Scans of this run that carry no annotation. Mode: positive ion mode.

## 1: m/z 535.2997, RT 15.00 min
141.0499; 118
172.0036; 108
179.0558; 106
189.0065; 124
195.0566; 97
204.1720; 93
224.0615; 106
226.9510; 105
229.0129; 110
232.9674; 108
234.9071; 93
260.0815; 108
265.0546; 99
289.0055; 108
308.7974; 105
313.9922; 112
315.1732; 199
330.1254; 95
466.1524; 105
491.2882; 126
533.4659; 141
535.2991; 999

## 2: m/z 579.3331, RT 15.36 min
170.0871; 104
174.9279; 106
241.0363; 97
259.2006; 82
272.1136; 104
273.0785; 91
284.8103; 93
309.1609; 97
312.9541; 99
317.1916; 141
327.2155; 413
341.1889; 119
345.1806; 87
362.9190; 86
373.2206; 130
374.2189; 89
410.9745; 91
443.1284; 102
448.1765; 82
560.0566; 113
576.5180; 91
579.3276; 999

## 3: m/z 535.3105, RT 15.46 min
104.0028; 95
147.0784; 109
158.9524; 84
164.9167; 98
190.9008; 120
226.9452; 72
232.0705; 89
254.0491; 72
260.9483; 108
267.0491; 81
313.1553; 115
319.1212; 83
332.9169; 76
353.2008; 76
397.2263; 111
452.4041; 86
474.5655; 76
491.1190; 86
518.1180; 89
532.3530; 104
533.3449; 89
535.3090; 999

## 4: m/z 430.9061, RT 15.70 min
158.9603; 999
158.9825; 97
176.9781; 73
211.0909; 87
226.9657; 95
241.1380; 92
255.0536; 97
261.1017; 130
275.1320; 82
293.2064; 201
294.9221; 73
295.1304; 75
295.1850; 73
315.1948; 94
328.2361; 90
365.1914; 78
370.1272; 95
387.1684; 108
405.4172; 78
428.3138; 128
429.2554; 82
429.3002; 114

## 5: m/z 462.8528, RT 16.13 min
107.9659; 86
123.1241; 92
132.9859; 100
158.9643; 999
160.0271; 110
162.0097; 120
181.0943; 94
190.9026; 100
254.1621; 76
259.1362; 98
267.0255; 110
287.1400; 122
294.9366; 122
298.1057; 90
324.0511; 88
328.2908; 82
359.2039; 130
377.0595; 88
460.2536; 104
460.3474; 86
460.4350; 84
461.2615; 126

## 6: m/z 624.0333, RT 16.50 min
393.9680; 35
475.9930; 31
477.9876; 53
540.0049; 118
558.0158; 38
622.0282; 999

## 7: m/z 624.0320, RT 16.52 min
393.9688; 35
477.9865; 62
540.0045; 130
558.0152; 47
622.0286; 999

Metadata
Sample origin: Homo sapiens
Acquired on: maXis
Material: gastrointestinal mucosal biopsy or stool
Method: organic extract, maXis
Project: Human dataset
